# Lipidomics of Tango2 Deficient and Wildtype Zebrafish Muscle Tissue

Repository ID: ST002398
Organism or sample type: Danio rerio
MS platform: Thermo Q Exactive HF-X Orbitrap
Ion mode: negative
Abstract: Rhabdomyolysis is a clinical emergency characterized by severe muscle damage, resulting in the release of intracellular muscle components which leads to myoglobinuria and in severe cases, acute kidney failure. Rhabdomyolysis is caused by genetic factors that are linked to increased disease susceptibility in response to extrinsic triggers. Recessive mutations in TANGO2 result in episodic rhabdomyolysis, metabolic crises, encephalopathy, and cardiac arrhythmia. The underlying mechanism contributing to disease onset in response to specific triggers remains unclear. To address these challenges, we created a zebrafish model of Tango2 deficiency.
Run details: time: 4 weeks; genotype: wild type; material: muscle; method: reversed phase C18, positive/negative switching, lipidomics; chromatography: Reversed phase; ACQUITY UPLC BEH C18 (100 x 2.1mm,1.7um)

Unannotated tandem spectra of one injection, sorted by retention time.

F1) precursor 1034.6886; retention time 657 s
BEGIN PEAKS
78.9582 / 14
168.0428 / 11
189.8929 / 8
248.1739 / 11
258.9708 / 10
283.2450 / 40
301.7049 / 32
310.6792 / 9
327.2336 / 100
439.3578 / 94
514.9088 / 10
813.9283 / 10
END PEAKS

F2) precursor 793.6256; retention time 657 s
BEGIN PEAKS
60.9369 / 13
78.9581 / 100
168.0426 / 67
255.2333 / 73
256.2363 / 44
269.2490 / 49
270.2524 / 42
283.2646 / 22
284.2683 / 16
329.2495 / 18
330.2531 / 15
563.1238 / 7
733.5638 / 8
793.6315 / 27
END PEAKS

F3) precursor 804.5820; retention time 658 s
BEGIN PEAKS
60.9375 / 8
60.9410 / 7
78.9578 / 8
215.0360 / 65
253.2175 / 6
255.2331 / 63
281.2487 / 100
283.2434 / 8
297.2798 / 19
327.2334 / 14
342.0373 / 4
364.7239 / 4
612.3314 / 4
744.5568 / 7
END PEAKS

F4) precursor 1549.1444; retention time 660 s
BEGIN PEAKS
140.0109 / 15
196.0380 / 12
229.1954 / 9
267.2678 / 10
281.2466 / 6
283.2426 / 47
284.2459 / 12
327.2334 / 100
328.2371 / 36
446.3054 / 14
464.3153 / 36
465.3192 / 14
774.5495 / 23
775.5505 / 20
END PEAKS

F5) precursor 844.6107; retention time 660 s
BEGIN PEAKS
60.9010 / 18
78.9580 / 15
99.0560 / 7
132.8772 / 6
215.1337 / 100
267.2323 / 21
269.2486 / 27
279.2343 / 10
281.2492 / 89
295.2651 / 59
307.2645 / 57
309.2828 / 15
784.5814 / 9
END PEAKS

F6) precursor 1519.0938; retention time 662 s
BEGIN PEAKS
140.0112 / 11
196.0375 / 9
279.2336 / 100
280.2370 / 41
281.2484 / 17
283.2347 / 8
283.2625 / 33
284.2659 / 9
327.2336 / 36
328.2367 / 12
464.3146 / 16
742.5457 / 7
743.5491 / 8
774.5462 / 10
END PEAKS

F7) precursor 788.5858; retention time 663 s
BEGIN PEAKS
59.0128 / 3
71.0127 / 3
78.9581 / 9
152.9955 / 2
168.0423 / 4
178.0656 / 2
215.8774 / 22
255.2328 / 6
261.8762 / 2
281.2491 / 100
283.2656 / 5
301.7018 / 3
464.3138 / 4
728.5574 / 6
END PEAKS

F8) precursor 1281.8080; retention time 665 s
BEGIN PEAKS
89.0234 / 7
100.0396 / 20
101.0237 / 10
112.0394 / 34
113.0237 / 26
119.0337 / 9
142.0504 / 5
161.0454 / 7
202.0719 / 42
220.0806 / 5
262.0939 / 100
290.0871 / 6
348.1310 / 6
1281.8007 / 20
END PEAKS

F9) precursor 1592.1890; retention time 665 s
BEGIN PEAKS
255.2315 / 6
267.2310 / 10
269.2184 / 3
269.2487 / 46
279.2324 / 4
281.2490 / 100
283.2661 / 13
295.2618 / 4
301.7081 / 12
355.2657 / 6
494.3268 / 4
711.1638 / 7
711.3091 / 5
758.5689 / 24
END PEAKS

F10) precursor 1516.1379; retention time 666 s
BEGIN PEAKS
140.0115 / 4
196.0381 / 4
269.2484 / 3
279.2334 / 100
281.2485 / 21
283.2324 / 3
283.2647 / 41
480.3097 / 3
702.1222 / 3
742.5382 / 11
END PEAKS

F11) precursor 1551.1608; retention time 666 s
BEGIN PEAKS
140.0112 / 20
279.2321 / 9
281.2462 / 12
283.2409 / 46
284.2443 / 9
322.5094 / 8
327.2336 / 100
328.2382 / 39
331.2611 / 17
466.3290 / 33
467.3325 / 15
701.9011 / 11
776.5645 / 28
777.5690 / 18
END PEAKS

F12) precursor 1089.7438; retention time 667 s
BEGIN PEAKS
87.0077 / 66
113.0232 / 12
126.0552 / 13
290.0891 / 100
301.7087 / 27
368.0734 / 10
400.1875 / 10
704.2665 / 11
747.1747 / 13
865.9691 / 10
866.6830 / 10
1073.2200 / 11
1075.7954 / 13
END PEAKS

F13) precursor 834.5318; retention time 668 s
BEGIN PEAKS
60.9416 / 9
78.9580 / 28
152.9953 / 46
283.2650 / 100
302.0713 / 3
327.2336 / 7
340.7457 / 3
419.2587 / 13
437.2691 / 6
627.6559 / 4
702.3538 / 5
END PEAKS

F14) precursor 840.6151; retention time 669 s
BEGIN PEAKS
59.0130 / 5
60.9391 / 15
78.9582 / 9
154.9735 / 5
259.2446 / 12
301.7047 / 18
303.2332 / 100
327.9495 / 6
405.2758 / 5
494.3654 / 9
668.0452 / 6
702.3440 / 8
780.5804 / 11
END PEAKS

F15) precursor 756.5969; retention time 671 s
BEGIN PEAKS
59.0128 / 4
78.9580 / 9
89.0233 / 3
168.0427 / 5
255.2338 / 4
267.2346 / 4
269.2487 / 4
279.2345 / 4
281.2491 / 100
295.2643 / 15
301.7052 / 4
307.2657 / 6
492.3485 / 3
756.5869 / 5
END PEAKS

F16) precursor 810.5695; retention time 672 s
BEGIN PEAKS
60.9401 / 6
60.9433 / 12
78.9579 / 17
140.0110 / 11
152.9950 / 14
196.0393 / 8
279.2314 / 8
281.2498 / 22
283.2647 / 66
347.2595 / 100
349.2740 / 28
419.2579 / 6
701.5688 / 7
701.6869 / 6
END PEAKS

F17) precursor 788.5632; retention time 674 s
BEGIN PEAKS
59.0128 / 100
71.0128 / 48
78.9580 / 48
89.0235 / 85
101.0235 / 32
113.0236 / 23
119.0341 / 29
152.9951 / 40
281.2497 / 33
281.2849 / 26
283.2427 / 40
327.2335 / 95
382.3350 / 52
478.3315 / 39
END PEAKS

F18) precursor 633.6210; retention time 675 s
BEGIN PEAKS
60.9433 / 2
153.1034 / 1
282.0821 / 1
633.6205 / 100
END PEAKS

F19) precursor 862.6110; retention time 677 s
BEGIN PEAKS
60.9424 / 100
213.0145 / 98
END PEAKS

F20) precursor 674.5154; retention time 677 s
BEGIN PEAKS
60.9394 / 4
78.9580 / 5
140.0112 / 3
152.9946 / 3
196.0381 / 2
227.2012 / 28
239.2374 / 3
255.2333 / 100
430.9178 / 2
436.2853 / 4
END PEAKS

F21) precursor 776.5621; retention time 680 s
BEGIN PEAKS
59.0128 / 10
60.9402 / 10
60.9436 / 9
78.9582 / 32
140.0110 / 9
168.0427 / 10
285.2596 / 12
305.3226 / 7
327.2339 / 8
329.2489 / 100
329.2901 / 9
464.3153 / 14
466.3283 / 7
702.0604 / 9
END PEAKS

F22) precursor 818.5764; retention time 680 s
BEGIN PEAKS
59.0128 / 13
60.9428 / 15
78.9579 / 23
140.0112 / 19
196.0384 / 8
267.2333 / 13
269.2496 / 32
281.2488 / 73
283.2434 / 24
303.2333 / 10
311.2958 / 100
327.2340 / 59
701.9162 / 13
END PEAKS

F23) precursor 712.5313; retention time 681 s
BEGIN PEAKS
59.0128 / 3
60.9500 / 4
78.9579 / 5
140.0108 / 4
196.0373 / 2
265.2177 / 100
267.2704 / 2
446.3031 / 3
464.3142 / 5
710.9227 / 3
END PEAKS

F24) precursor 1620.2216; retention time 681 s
BEGIN PEAKS
168.0425 / 4
214.1534 / 3
224.0689 / 4
255.2332 / 65
281.2490 / 100
283.2649 / 46
309.2441 / 3
309.2805 / 51
309.4536 / 2
545.3716 / 3
711.0783 / 5
711.2123 / 6
772.5898 / 36
1141.9606 / 3
END PEAKS

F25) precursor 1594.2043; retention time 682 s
BEGIN PEAKS
125.3523 / 3
168.0428 / 3
224.0678 / 4
255.2333 / 100
281.2488 / 84
282.2495 / 7
283.2646 / 68
301.6607 / 9
309.2816 / 16
508.3420 / 4
702.1899 / 5
722.9224 / 4
746.5699 / 20
772.5884 / 26
END PEAKS

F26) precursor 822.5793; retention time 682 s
BEGIN PEAKS
60.9433 / 13
78.9581 / 7
101.0956 / 4
150.1078 / 5
168.0429 / 8
255.2336 / 18
281.2488 / 100
283.2645 / 40
303.2336 / 13
309.2801 / 24
311.2960 / 8
508.3480 / 5
702.2713 / 7
772.5890 / 8
END PEAKS

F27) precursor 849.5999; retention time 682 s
BEGIN PEAKS
60.9381 / 4
61.9873 / 100
63.8850 / 2
272.2998 / 2
281.2490 / 7
282.2524 / 2
283.2653 / 3
301.7029 / 6
309.2817 / 3
702.2524 / 3
END PEAKS

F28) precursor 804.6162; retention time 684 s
BEGIN PEAKS
60.9375 / 3
60.9407 / 5
62.9487 / 3
78.9581 / 11
89.0235 / 3
168.0426 / 7
255.2333 / 25
281.2489 / 100
289.2271 / 3
408.7244 / 3
480.3470 / 4
600.6483 / 3
701.9751 / 4
744.5814 / 7
END PEAKS

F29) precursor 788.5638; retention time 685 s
BEGIN PEAKS
60.9421 / 44
78.9580 / 68
96.9687 / 15
97.0392 / 16
140.0112 / 29
152.9961 / 34
196.0372 / 20
281.2505 / 41
283.2403 / 42
283.2676 / 54
327.2328 / 100
478.3288 / 32
702.1638 / 24
END PEAKS

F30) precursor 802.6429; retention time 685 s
BEGIN PEAKS
59.0128 / 100
60.9438 / 18
71.0128 / 37
78.9579 / 14
89.0234 / 86
101.0236 / 28
113.0234 / 19
119.0347 / 25
281.2501 / 17
281.2852 / 15
311.2756 / 11
355.2639 / 49
382.3358 / 36
702.7787 / 11
END PEAKS

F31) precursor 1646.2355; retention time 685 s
BEGIN PEAKS
152.9966 / 3
168.0423 / 4
174.2469 / 3
255.2312 / 4
281.2490 / 100
283.2641 / 29
301.6536 / 10
309.2800 / 24
356.4351 / 3
712.3627 / 11
723.0216 / 3
772.5906 / 11
798.6016 / 14
END PEAKS

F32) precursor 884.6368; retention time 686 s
BEGIN PEAKS
78.9580 / 12
96.9592 / 59
97.0109 / 97
168.0430 / 9
215.2129 / 9
252.1397 / 10
279.2328 / 63
281.2487 / 100
307.2650 / 27
309.2835 / 13
335.2962 / 37
337.3118 / 23
390.0070 / 10
702.0048 / 19
END PEAKS

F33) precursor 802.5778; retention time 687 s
BEGIN PEAKS
59.0128 / 100
60.9438 / 13
71.0127 / 32
78.9579 / 12
89.0234 / 81
101.0234 / 33
113.0233 / 24
119.0341 / 28
281.2492 / 16
281.2824 / 11
355.2647 / 53
382.3333 / 38
464.3166 / 12
702.3010 / 12
END PEAKS

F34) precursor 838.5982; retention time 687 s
BEGIN PEAKS
60.9432 / 6
78.9579 / 7
93.8832 / 2
125.9957 / 2
140.0112 / 5
196.0373 / 5
281.2514 / 2
283.2645 / 4
301.7083 / 5
309.2804 / 39
349.2754 / 100
377.3070 / 6
506.3257 / 3
702.4304 / 4
END PEAKS

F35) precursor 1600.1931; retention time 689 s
BEGIN PEAKS
140.0109 / 3
196.0370 / 2
215.0507 / 10
215.0770 / 3
283.2647 / 32
349.2754 / 100
350.2763 / 4
480.3089 / 2
812.5817 / 9
END PEAKS

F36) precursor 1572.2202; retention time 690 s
BEGIN PEAKS
140.0117 / 3
196.0397 / 3
283.2328 / 3
283.2647 / 39
284.2662 / 6
349.2754 / 100
350.2789 / 27
702.3362 / 4
812.5901 / 7
813.5905 / 6
END PEAKS

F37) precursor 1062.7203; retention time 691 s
BEGIN PEAKS
78.9578 / 26
120.9067 / 9
146.8080 / 7
168.0426 / 20
224.0694 / 10
229.1959 / 9
283.2439 / 53
327.2335 / 100
467.3918 / 84
614.6919 / 8
702.1743 / 11
702.2932 / 10
1002.6893 / 9
END PEAKS

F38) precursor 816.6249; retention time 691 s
BEGIN PEAKS
59.0128 / 95
60.9427 / 33
60.9458 / 33
71.0128 / 26
78.9582 / 27
89.0235 / 100
101.0235 / 36
119.0346 / 37
281.2503 / 63
301.7094 / 28
351.2845 / 41
558.0844 / 21
590.5522 / 27
703.4570 / 50
END PEAKS

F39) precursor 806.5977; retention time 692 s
BEGIN PEAKS
59.0128 / 10
60.9433 / 17
78.9580 / 20
168.0411 / 11
196.0387 / 8
214.2575 / 8
255.2332 / 100
281.2482 / 14
282.2512 / 12
283.2644 / 41
297.2805 / 28
329.2474 / 23
701.8694 / 13
746.5827 / 7
END PEAKS

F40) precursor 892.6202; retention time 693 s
BEGIN PEAKS
96.9591 / 70
301.7090 / 15
337.7596 / 7
379.3512 / 6
380.1971 / 7
701.8295 / 7
892.6196 / 100
END PEAKS

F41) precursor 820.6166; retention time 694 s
BEGIN PEAKS
60.9428 / 9
60.9462 / 10
61.9875 / 13
78.9582 / 11
255.2320 / 21
269.2490 / 100
283.2645 / 41
297.2816 / 11
303.2335 / 18
311.2955 / 13
329.2501 / 15
337.3120 / 11
703.9194 / 8
704.0504 / 10
END PEAKS

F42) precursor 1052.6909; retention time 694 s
BEGIN PEAKS
78.9581 / 13
168.0427 / 16
224.0695 / 11
283.2425 / 40
327.2331 / 100
434.1820 / 10
467.3911 / 75
692.4608 / 11
704.0416 / 23
714.8079 / 9
END PEAKS

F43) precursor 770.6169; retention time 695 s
BEGIN PEAKS
59.0130 / 3
60.9424 / 4
71.0127 / 2
78.9582 / 10
89.0238 / 4
140.0116 / 6
168.0428 / 4
196.0383 / 4
281.2491 / 100
309.2804 / 64
506.3300 / 2
633.7533 / 2
701.4368 / 3
END PEAKS

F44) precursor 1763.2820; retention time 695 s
BEGIN PEAKS
140.0116 / 4
196.0379 / 2
255.2319 / 2
281.2491 / 100
282.2527 / 18
283.2649 / 38
284.2686 / 7
301.6593 / 3
309.2812 / 5
480.3122 / 2
744.5592 / 10
745.5646 / 4
END PEAKS

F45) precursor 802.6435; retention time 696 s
BEGIN PEAKS
59.0128 / 83
60.9426 / 20
71.0129 / 43
78.9577 / 16
89.0234 / 76
101.0235 / 32
113.0235 / 15
119.0340 / 22
255.2335 / 13
281.2486 / 100
283.2657 / 32
295.3010 / 14
327.2325 / 12
396.3492 / 37
END PEAKS

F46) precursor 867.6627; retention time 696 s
BEGIN PEAKS
60.9433 / 11
78.9580 / 100
168.0426 / 79
248.8174 / 4
543.0107 / 4
696.2514 / 4
701.8934 / 7
807.6424 / 37
END PEAKS

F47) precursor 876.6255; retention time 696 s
BEGIN PEAKS
60.9399 / 11
78.9580 / 12
96.9591 / 93
168.0425 / 9
260.1834 / 4
265.1139 / 5
279.2327 / 7
281.2488 / 18
553.3965 / 5
701.8646 / 8
838.3079 / 5
876.6249 / 100
END PEAKS

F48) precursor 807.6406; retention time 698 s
BEGIN PEAKS
59.0128 / 2
60.9428 / 4
78.9581 / 100
168.0426 / 67
255.2325 / 6
283.2654 / 3
701.9690 / 3
807.6394 / 25
END PEAKS

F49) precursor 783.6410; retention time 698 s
BEGIN PEAKS
60.9403 / 4
78.9581 / 100
96.9687 / 3
168.0427 / 68
335.2593 / 18
336.2636 / 17
349.2739 / 2
350.2805 / 2
701.7618 / 3
783.6403 / 30
END PEAKS

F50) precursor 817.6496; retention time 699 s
BEGIN PEAKS
60.9429 / 11
61.9873 / 18
78.9580 / 100
95.0773 / 3
168.0426 / 86
236.2718 / 4
260.2270 / 3
281.2485 / 10
349.0421 / 4
418.8166 / 4
702.1244 / 4
757.6239 / 50
END PEAKS

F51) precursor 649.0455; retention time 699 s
BEGIN PEAKS
60.9398 / 3
213.0144 / 3
347.0114 / 2
367.0185 / 1
387.0289 / 2
435.0229 / 23
435.0916 / 1
436.0222 / 1
521.0187 / 2
580.0493 / 2
607.8483 / 1
618.3943 / 1
629.0400 / 3
649.0460 / 100
END PEAKS

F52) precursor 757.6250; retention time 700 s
BEGIN PEAKS
60.9478 / 2
60.9511 / 2
78.9581 / 100
96.9684 / 2
168.0426 / 71
710.9393 / 3
757.6239 / 33
END PEAKS

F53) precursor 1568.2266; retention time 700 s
BEGIN PEAKS
124.4431 / 6
143.1073 / 5
150.9397 / 5
236.2479 / 5
281.2495 / 100
282.2524 / 30
283.2651 / 48
284.2682 / 10
301.6548 / 11
744.5591 / 11
745.5657 / 7
813.2164 / 6
841.8088 / 5
865.0161 / 5
END PEAKS

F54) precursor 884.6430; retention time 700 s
BEGIN PEAKS
61.9874 / 82
78.9582 / 18
191.1611 / 8
252.1996 / 8
277.2179 / 100
279.2345 / 21
305.2462 / 21
311.2955 / 10
339.3263 / 37
349.2759 / 28
424.0553 / 8
701.4294 / 8
702.8036 / 15
809.9565 / 9
END PEAKS

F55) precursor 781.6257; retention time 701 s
BEGIN PEAKS
60.9469 / 3
78.9581 / 100
168.0426 / 66
335.2583 / 7
703.7705 / 3
781.6255 / 31
END PEAKS

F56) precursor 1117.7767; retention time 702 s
BEGIN PEAKS
83.0130 / 9
87.0078 / 68
89.0235 / 6
100.0398 / 7
101.0237 / 7
113.0236 / 10
126.0551 / 10
138.0552 / 6
142.0504 / 13
170.0450 / 6
290.0888 / 100
301.7095 / 8
703.8884 / 10
1117.7626 / 18
END PEAKS

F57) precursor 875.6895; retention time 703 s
BEGIN PEAKS
60.9443 / 11
61.9874 / 6
78.9580 / 100
99.8976 / 4
102.9561 / 4
168.0427 / 76
465.8869 / 6
500.4544 / 5
702.3309 / 6
762.4977 / 6
815.6684 / 42
END PEAKS

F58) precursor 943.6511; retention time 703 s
BEGIN PEAKS
79.9563 / 100
80.9642 / 65
112.9843 / 6
194.8675 / 4
210.0044 / 4
280.1690 / 4
353.8316 / 4
394.8184 / 4
439.2672 / 4
444.2701 / 4
564.6812 / 5
703.0810 / 9
875.5224 / 4
943.6492 / 33
END PEAKS

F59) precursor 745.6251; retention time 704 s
BEGIN PEAKS
60.9432 / 5
78.9581 / 100
140.0113 / 8
168.0427 / 74
196.0385 / 5
255.2332 / 7
281.2492 / 89
281.2847 / 5
282.2525 / 54
282.2852 / 4
283.2654 / 27
284.2686 / 22
702.2646 / 5
745.6206 / 27
END PEAKS

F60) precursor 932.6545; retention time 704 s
BEGIN PEAKS
71.0129 / 6
96.9592 / 84
115.9199 / 11
179.8720 / 5
243.0963 / 6
301.7072 / 18
702.2453 / 7
702.3615 / 8
777.9614 / 7
932.6527 / 100
END PEAKS

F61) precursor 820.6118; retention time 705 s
BEGIN PEAKS
60.9406 / 10
60.9437 / 16
78.9580 / 19
168.0427 / 11
241.2179 / 11
255.2333 / 77
269.2498 / 100
283.2652 / 44
297.2809 / 31
301.2170 / 8
301.7031 / 22
617.5638 / 9
760.6042 / 9
END PEAKS

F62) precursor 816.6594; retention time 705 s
BEGIN PEAKS
59.0128 / 92
60.9424 / 10
71.0128 / 45
78.9581 / 19
89.0235 / 100
101.0234 / 41
113.0234 / 22
119.0345 / 30
168.0431 / 18
179.0555 / 10
281.2500 / 27
295.3018 / 18
396.3480 / 43
701.8099 / 9
END PEAKS

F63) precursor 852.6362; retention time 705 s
BEGIN PEAKS
60.9387 / 16
60.9423 / 34
71.0131 / 22
89.0235 / 100
101.0236 / 38
119.0348 / 28
213.0141 / 15
295.3016 / 19
301.7069 / 38
389.0110 / 15
396.3479 / 41
540.3803 / 16
616.5499 / 15
701.7933 / 19
END PEAKS

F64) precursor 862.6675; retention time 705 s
BEGIN PEAKS
60.9392 / 100
213.0149 / 79
306.7169 / 43
647.8899 / 49
END PEAKS

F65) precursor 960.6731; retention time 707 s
BEGIN PEAKS
74.0266 / 11
78.9579 / 26
80.0470 / 10
229.1954 / 13
266.7967 / 12
283.2432 / 36
327.2339 / 83
365.3435 / 100
702.4327 / 23
END PEAKS

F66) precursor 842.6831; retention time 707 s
BEGIN PEAKS
59.0128 / 95
60.9421 / 10
71.0128 / 37
78.9580 / 57
89.0234 / 100
101.0235 / 35
113.0235 / 18
119.0341 / 21
168.0429 / 51
335.3334 / 18
436.3799 / 28
701.7680 / 11
782.6298 / 15
783.6285 / 9
END PEAKS

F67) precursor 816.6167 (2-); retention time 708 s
BEGIN PEAKS
59.0128 / 100
60.9436 / 11
71.0129 / 35
78.9580 / 10
89.0234 / 94
101.0234 / 42
113.0233 / 24
119.0342 / 28
179.0552 / 8
281.2508 / 21
295.3016 / 15
396.3495 / 41
410.3658 / 10
701.9114 / 7
END PEAKS

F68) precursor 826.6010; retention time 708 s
BEGIN PEAKS
59.0127 / 3
60.9410 / 7
78.9580 / 7
80.0144 / 3
140.0109 / 8
196.0383 / 3
272.8873 / 2
277.2198 / 3
281.2487 / 7
283.2642 / 3
297.2806 / 34
349.2757 / 100
363.2903 / 5
494.3304 / 3
END PEAKS

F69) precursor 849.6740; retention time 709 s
BEGIN PEAKS
60.9416 / 11
60.9447 / 17
61.9873 / 51
78.9582 / 100
152.9955 / 10
166.9173 / 10
168.0428 / 68
281.2492 / 13
349.2753 / 45
350.2807 / 31
461.1926 / 9
532.3072 / 10
701.3463 / 15
789.6487 / 41
END PEAKS

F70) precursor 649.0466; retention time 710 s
BEGIN PEAKS
60.9412 / 2
60.9445 / 3
213.0155 / 3
347.0111 / 3
415.0117 / 1
435.0243 / 17
442.3951 / 1
521.0292 / 2
529.1083 / 1
532.7969 / 1
580.0541 / 2
609.0409 / 1
629.0410 / 4
649.0470 / 100
END PEAKS

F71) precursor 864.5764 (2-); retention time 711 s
BEGIN PEAKS
171.5178 / 25
208.1226 / 27
261.6083 / 27
349.2711 / 100
381.3177 / 25
436.0256 / 29
505.7627 / 27
577.6017 / 29
650.0500 / 36
702.1315 / 44
771.2514 / 30
844.2179 / 28
1198.5277 / 28
1341.4010 / 28
END PEAKS

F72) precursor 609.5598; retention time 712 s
BEGIN PEAKS
60.9428 / 100
60.9459 / 69
119.1380 / 51
288.0620 / 46
314.0938 / 48
381.1337 / 66
425.1527 / 49
481.7056 / 48
589.0193 / 57
609.5681 / 52
END PEAKS

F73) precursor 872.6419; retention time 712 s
BEGIN PEAKS
60.9385 / 14
60.9415 / 20
78.9583 / 16
168.0428 / 13
267.2367 / 11
279.2339 / 100
281.2495 / 23
295.2657 / 11
325.3122 / 33
340.4094 / 9
436.3546 / 10
702.7299 / 15
END PEAKS

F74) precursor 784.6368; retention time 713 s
BEGIN PEAKS
59.0128 / 63
71.0130 / 24
78.9581 / 100
89.0236 / 55
101.0237 / 23
113.0238 / 16
164.8352 / 30
168.0428 / 56
267.2346 / 17
281.2495 / 47
307.2650 / 29
309.2806 / 18
323.2966 / 16
784.6393 / 20
END PEAKS

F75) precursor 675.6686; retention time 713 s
BEGIN PEAKS
60.9423 / 3
60.9452 / 2
246.2958 / 2
408.2553 / 2
675.6683 / 100
END PEAKS

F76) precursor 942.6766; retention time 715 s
BEGIN PEAKS
96.9591 / 71
215.0567 / 100
215.0831 / 32
301.7097 / 17
942.6733 / 55
END PEAKS

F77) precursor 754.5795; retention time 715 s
BEGIN PEAKS
60.9435 / 6
78.9584 / 10
125.8730 / 3
140.0113 / 4
160.8417 / 100
196.0372 / 4
255.2346 / 4
279.2348 / 3
281.2492 / 85
307.2655 / 8
309.2805 / 60
335.2975 / 8
407.1222 / 6
703.2831 / 6
END PEAKS

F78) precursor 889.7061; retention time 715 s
BEGIN PEAKS
61.9875 / 33
78.9582 / 100
96.9593 / 83
122.9849 / 7
168.0426 / 84
175.0425 / 7
232.9306 / 8
301.7088 / 14
393.9368 / 8
401.7936 / 7
612.8176 / 7
703.2735 / 9
829.6807 / 38
END PEAKS

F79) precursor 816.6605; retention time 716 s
BEGIN PEAKS
59.0129 / 100
60.9425 / 18
60.9455 / 10
71.0130 / 33
89.0235 / 93
101.0235 / 41
113.0239 / 24
119.0343 / 25
156.8358 / 9
179.0569 / 9
216.8516 / 9
281.2509 / 13
309.3156 / 11
410.3651 / 28
END PEAKS

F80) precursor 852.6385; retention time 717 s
BEGIN PEAKS
60.9417 / 70
60.9449 / 90
89.0236 / 100
101.0238 / 39
113.0235 / 45
119.0342 / 52
213.0145 / 48
255.2334 / 38
397.0554 / 39
702.4999 / 78
END PEAKS

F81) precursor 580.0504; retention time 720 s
BEGIN PEAKS
59.0130 / 1
60.9460 / 2
73.0053 / 1
179.0925 / 1
294.1788 / 1
308.2956 / 1
367.0352 / 9
471.0289 / 1
491.0468 / 2
540.0331 / 1
559.0349 / 1
560.0453 / 2
580.0504 / 100
END PEAKS

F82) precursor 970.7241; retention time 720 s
BEGIN PEAKS
71.0129 / 53
73.0285 / 12
85.0288 / 11
89.0235 / 100
101.0236 / 63
113.0238 / 38
119.0344 / 34
131.0343 / 12
143.0344 / 15
161.0456 / 17
179.0560 / 23
390.3752 / 12
646.6148 / 10
703.4454 / 10
END PEAKS

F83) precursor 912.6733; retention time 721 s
BEGIN PEAKS
78.9581 / 4
96.9592 / 6
97.0114 / 6
108.9905 / 3
224.0682 / 4
253.2170 / 7
279.2340 / 10
281.2495 / 100
360.8848 / 3
363.3270 / 28
495.4819 / 3
702.2015 / 5
736.8978 / 3
852.6457 / 8
END PEAKS

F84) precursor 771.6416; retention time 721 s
BEGIN PEAKS
60.9424 / 3
60.9457 / 3
78.9581 / 100
168.0427 / 78
255.2354 / 3
281.2499 / 9
282.2534 / 2
283.2661 / 3
771.6402 / 30
END PEAKS

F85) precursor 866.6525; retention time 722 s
BEGIN PEAKS
60.9463 / 22
71.0129 / 39
89.0234 / 100
101.0235 / 34
119.0342 / 36
179.0559 / 20
227.1496 / 13
231.0975 / 14
337.3152 / 17
349.2749 / 33
354.6877 / 12
410.3630 / 50
702.5250 / 27
705.9463 / 14
END PEAKS

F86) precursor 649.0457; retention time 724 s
BEGIN PEAKS
60.9451 / 3
87.9175 / 1
213.0144 / 3
233.1978 / 1
342.0719 / 1
347.0127 / 2
367.0194 / 1
387.0255 / 1
434.0261 / 1
435.0235 / 20
580.0513 / 2
629.0422 / 4
649.0465 / 100
END PEAKS

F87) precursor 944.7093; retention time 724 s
BEGIN PEAKS
71.0128 / 58
73.0287 / 10
89.0235 / 100
101.0236 / 57
112.9849 / 23
113.0235 / 45
119.0343 / 37
143.0342 / 10
161.0459 / 16
179.0559 / 13
364.3597 / 15
544.1688 / 11
620.6025 / 13
702.3347 / 15
END PEAKS

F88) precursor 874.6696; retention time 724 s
BEGIN PEAKS
60.9417 / 2
60.9452 / 5
61.9873 / 100
62.0846 / 2
78.9582 / 5
129.9972 / 2
168.0426 / 4
210.0345 / 2
606.1915 / 2
651.7452 / 2
702.5999 / 4
END PEAKS

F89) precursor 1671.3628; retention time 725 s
BEGIN PEAKS
151.5791 / 3
168.0429 / 94
169.0467 / 4
178.4512 / 3
233.3253 / 3
301.7033 / 9
393.6262 / 3
702.1135 / 4
709.1302 / 3
797.6567 / 100
798.6605 / 93
END PEAKS

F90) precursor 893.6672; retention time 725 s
BEGIN PEAKS
78.9582 / 30
96.9592 / 65
252.9799 / 16
262.7242 / 14
427.2711 / 14
475.7906 / 15
603.6863 / 17
701.5881 / 15
893.6599 / 100
END PEAKS

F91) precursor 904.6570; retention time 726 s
BEGIN PEAKS
96.9593 / 87
155.0873 / 12
279.2334 / 25
311.8049 / 12
701.5437 / 14
889.1853 / 13
904.6564 / 100
END PEAKS
